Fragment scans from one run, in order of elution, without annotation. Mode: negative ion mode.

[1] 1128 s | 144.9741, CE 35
53.9453	3
56.9944	100
60.9918	13
73.0856	3
83.0489	6
99.0806	5
100.9839	19
101.0595	10
138.0653	4

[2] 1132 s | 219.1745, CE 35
219.1397	1
219.1746	100
219.2194	1
219.2599	1

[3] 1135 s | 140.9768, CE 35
56.9945	6
60.9918	3
74.9923	100

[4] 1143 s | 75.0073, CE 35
52.0855	2
53.9682	2
59.0086	2
62.7955	2
68.2294	2
72.9917	6
75.0073	100

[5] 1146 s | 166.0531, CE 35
79.9558	36
80.9637	3
166.0529	100

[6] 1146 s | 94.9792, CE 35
76.9685	97
94.9792	100

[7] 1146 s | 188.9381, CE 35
56.9944	75
59.9839	9
99.0412	4
114.9634	11
148.9603	18
162.9585	4
188.9381	100

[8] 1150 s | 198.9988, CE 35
58.9925	20
68.9943	27
78.9576	5
90.9699	3
128.9954	100
146.9860	17
154.9589	16
180.9549	3

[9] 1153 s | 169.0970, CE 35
71.0123	9
94.9914	22
125.0958	16
150.9365	15
151.9686	8
159.2062	8
169.0969	100

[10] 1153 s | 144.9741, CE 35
54.9070	3
56.9944	100
60.9916	15
69.8991	4
70.0272	3
83.0487	9
87.0071	4
100.9840	16
101.0591	18
108.9399	4

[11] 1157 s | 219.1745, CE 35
219.0881	1
219.1746	100
219.2194	1
219.2722	1

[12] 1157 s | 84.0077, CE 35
55.1700	100
57.7780	90
58.0369	82

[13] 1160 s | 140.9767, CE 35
56.9945	4
74.9923	100

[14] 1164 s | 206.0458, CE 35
79.9559	7
166.0530	100

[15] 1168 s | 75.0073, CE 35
51.4600	2
72.9917	8
75.0073	100

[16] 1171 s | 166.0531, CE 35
79.9558	32
80.9636	3
166.0530	100

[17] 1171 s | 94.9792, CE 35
76.9685	99
94.9792	100

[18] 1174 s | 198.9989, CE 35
58.9925	20
68.9943	29
78.9575	6
90.9698	3
128.9954	100
146.9862	14
154.9584	16

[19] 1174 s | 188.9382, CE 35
56.9944	78
59.9838	11
99.0408	2
114.9635	14
148.9602	18
162.9590	7
188.9381	100

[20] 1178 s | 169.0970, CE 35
66.9486	7
94.9915	24
125.0958	10
169.0970	100

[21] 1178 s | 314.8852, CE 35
274.8925	12
288.9029	7
296.8739	100
314.8839	75

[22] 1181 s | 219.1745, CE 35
219.0899	1
219.1295	1
219.1745	100
219.2092	1
219.2498	1

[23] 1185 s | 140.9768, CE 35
56.9942	4
74.9923	100
122.9661	3

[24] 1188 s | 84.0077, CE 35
52.5462	76
58.8583	81
58.9765	83
65.8177	88
70.1628	100
82.4373	83

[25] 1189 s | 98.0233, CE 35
50.6663	3
56.2578	3
63.6991	4
71.6750	3
98.0232	100

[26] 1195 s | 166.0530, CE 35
79.9558	32
80.9637	2
166.0529	100

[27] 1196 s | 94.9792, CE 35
76.9685	100
94.9791	98

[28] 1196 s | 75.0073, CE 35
56.8589	2
64.5898	3
65.2618	2
70.7450	2
72.9916	5
75.0073	100

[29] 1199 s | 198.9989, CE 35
58.9924	22
68.9943	25
78.9574	5
128.9954	100
146.9864	13
154.9584	19

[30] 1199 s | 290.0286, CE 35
65.9578	6
130.1124	7
166.0531	100

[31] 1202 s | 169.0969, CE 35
61.9015	7
94.9916	18
125.0954	17
150.1925	8
150.9366	14
169.0967	100

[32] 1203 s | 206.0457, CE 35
79.9560	6
166.0530	100

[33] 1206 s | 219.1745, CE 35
219.0834	1
219.1300	1
219.1745	100
219.2092	1
219.2537	1

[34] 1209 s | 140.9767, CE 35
56.9943	3
60.9916	4
74.9923	100

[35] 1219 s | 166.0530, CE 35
79.9558	36
80.9638	2
166.0529	100

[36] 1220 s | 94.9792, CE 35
76.9685	94
94.9792	100

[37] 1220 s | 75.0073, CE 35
51.5140	2
72.9912	2
75.0073	100

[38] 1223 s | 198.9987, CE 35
58.9924	18
68.9943	25
78.9575	6
90.9698	3
128.9954	100
146.9862	11
154.9585	20

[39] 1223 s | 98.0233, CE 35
61.5657	4
72.5358	4
79.3136	4
88.8332	4
94.3949	4
98.0233	100

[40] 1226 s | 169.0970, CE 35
52.9510	6
71.0125	11
94.9915	36
125.0958	20
150.9371	12
169.0971	100

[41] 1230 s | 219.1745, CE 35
219.0827	1
219.1324	1
219.1365	1
219.1745	100
219.2199	1
219.2535	1

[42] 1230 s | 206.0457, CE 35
79.9558	5
166.0530	100

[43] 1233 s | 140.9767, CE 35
56.9943	6
74.9923	100

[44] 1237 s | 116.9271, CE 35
59.0123	4
60.9917	100
72.9683	33
73.0280	38
74.9921	8
90.9697	14
99.0071	4
99.9241	19
116.9271	79

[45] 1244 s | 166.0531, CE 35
79.9558	34
80.9636	3
166.0529	100

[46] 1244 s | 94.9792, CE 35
76.9685	100
94.9792	99

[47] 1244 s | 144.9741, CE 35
56.9944	100
60.9917	13
83.0490	13
99.0797	5
100.9843	17
101.0596	15

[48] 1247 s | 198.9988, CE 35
58.9924	22
68.9943	27
78.9575	8
90.9698	3
128.9954	100
146.9860	14
154.9584	20
180.9554	3

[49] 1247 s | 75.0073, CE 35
61.1926	2
72.9918	3
73.0282	2
75.0073	100

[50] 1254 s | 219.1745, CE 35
219.0965	1
219.1309	1
219.1396	1
219.1745	100
219.2639	1

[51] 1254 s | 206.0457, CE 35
79.9558	6
166.0529	100

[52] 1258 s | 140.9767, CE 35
56.9944	5
60.9918	4
74.9923	100

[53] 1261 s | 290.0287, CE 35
83.9040	7
94.1127	7
121.0099	8
166.0529	100

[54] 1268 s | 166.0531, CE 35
79.9559	35
80.9637	3
166.0530	100

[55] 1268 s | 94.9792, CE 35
76.9685	100
94.9792	100

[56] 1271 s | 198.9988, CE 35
58.9924	22
68.9943	31
78.9575	7
90.9698	4
128.9954	100
130.9909	4
146.9863	16
154.9584	24
180.9552	3

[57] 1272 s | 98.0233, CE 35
72.7116	4
89.7765	3
98.0232	100

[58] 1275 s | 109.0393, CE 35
63.0333	94
64.9155	94
67.0288	97
88.9733	88
106.8571	100

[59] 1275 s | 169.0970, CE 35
67.0535	7
94.9916	32
125.0960	19
150.9374	12
158.9895	7
169.0970	100

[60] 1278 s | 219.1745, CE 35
219.0826	1
219.1397	1
219.1746	100
219.2203	1
219.2543	1

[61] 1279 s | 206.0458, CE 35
79.9557	4
166.0531	100

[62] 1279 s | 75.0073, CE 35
56.8281	2
63.3663	2
64.9234	2
72.9915	5
75.0072	100

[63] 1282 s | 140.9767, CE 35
56.9943	7
74.9923	100

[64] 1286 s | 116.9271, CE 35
55.0352	3
60.9917	100
62.9396	3
66.9648	4
72.9683	37
73.0280	42
74.9923	11
90.9699	11
99.9242	13
102.0960	4
116.9271	96

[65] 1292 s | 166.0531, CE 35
79.9558	34
80.9637	3
166.0530	100

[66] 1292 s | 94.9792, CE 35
76.9685	100
94.9792	96

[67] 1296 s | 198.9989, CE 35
58.9924	21
68.9943	30
78.9576	8
90.9701	4
128.9954	100
146.9863	14
154.9585	20

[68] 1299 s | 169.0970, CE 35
58.9934	6
94.9915	29
125.0957	26
137.9565	7
169.0968	100

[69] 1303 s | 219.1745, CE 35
219.0845	1
219.1397	1
219.1745	100
219.2211	1
219.2537	1

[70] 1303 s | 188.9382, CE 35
56.0852	2
56.9944	75
59.9839	11
74.9924	5
99.0414	4
114.9634	11
132.0254	3
148.9608	25
162.9592	5
188.9381	100

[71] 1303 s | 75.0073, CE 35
53.6435	2
65.5173	2
69.0341	2
72.9917	6
73.0282	2
75.0073	100

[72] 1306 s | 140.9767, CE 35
56.9943	5
74.9923	100

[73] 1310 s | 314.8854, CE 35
58.0518	7
163.0557	8
198.1770	8
208.8406	8
224.0556	8
296.8738	100
303.0305	8
314.8839	91

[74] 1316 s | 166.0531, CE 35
79.9558	34
80.9636	3
166.0529	100

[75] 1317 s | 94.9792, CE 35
76.9685	100
94.9792	100

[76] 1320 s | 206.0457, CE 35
79.9558	7
166.0530	100

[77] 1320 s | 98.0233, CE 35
55.0386	3
67.5758	3
77.9154	3
84.6678	3
90.3747	3
98.0233	100

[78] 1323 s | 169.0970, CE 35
94.9915	28
114.9045	7
125.0584	9
125.0956	16
169.0967	100

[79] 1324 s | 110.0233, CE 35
50.7567	94
99.5371	100

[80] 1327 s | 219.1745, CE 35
219.0900	1
219.1313	1
219.1745	100
219.2472	1
219.2712	1

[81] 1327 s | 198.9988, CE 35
58.9925	23
68.9943	24
78.9575	10
90.9698	3
128.9955	100
146.9861	12
154.9585	25

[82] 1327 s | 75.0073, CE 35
50.1335	2
52.5136	2
55.2582	2
67.9102	2
69.1907	2
72.9917	6
75.0073	100

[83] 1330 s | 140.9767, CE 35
56.9944	4
74.9923	100

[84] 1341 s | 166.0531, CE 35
79.9559	37
80.9637	3
166.0530	100

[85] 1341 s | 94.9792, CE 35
76.9685	100
94.9792	99

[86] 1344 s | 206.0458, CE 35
79.9558	8
166.0531	100

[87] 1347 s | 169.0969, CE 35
53.9124	6
94.9915	30
125.0958	12
150.9366	8
169.0968	100

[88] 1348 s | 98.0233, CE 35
51.5952	3
56.8991	3
64.6184	3
66.8437	4
94.5848	4
98.0232	100

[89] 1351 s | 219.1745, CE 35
219.0960	1
219.1290	1
219.1745	100
219.2094	1
219.2644	1

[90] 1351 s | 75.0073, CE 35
51.7700	2
72.9916	4
75.0073	100

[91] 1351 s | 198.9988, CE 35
58.9925	23
68.9943	30
78.9576	10
90.9699	3
128.9954	100
146.9863	15
154.9585	20

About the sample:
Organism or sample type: Mus musculus
Instrument: Thermo Q Exactive Orbitrap
Study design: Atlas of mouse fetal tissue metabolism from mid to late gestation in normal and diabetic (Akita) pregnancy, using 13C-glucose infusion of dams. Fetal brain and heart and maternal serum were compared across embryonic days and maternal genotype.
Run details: time: embryonic day 12; material: fetal heart; genotype: Akita diabetic dam; treatment: 13C-glucose infusion of dam for 3 hours; health: diabetic pregnancy (hyperglycemic)
Title: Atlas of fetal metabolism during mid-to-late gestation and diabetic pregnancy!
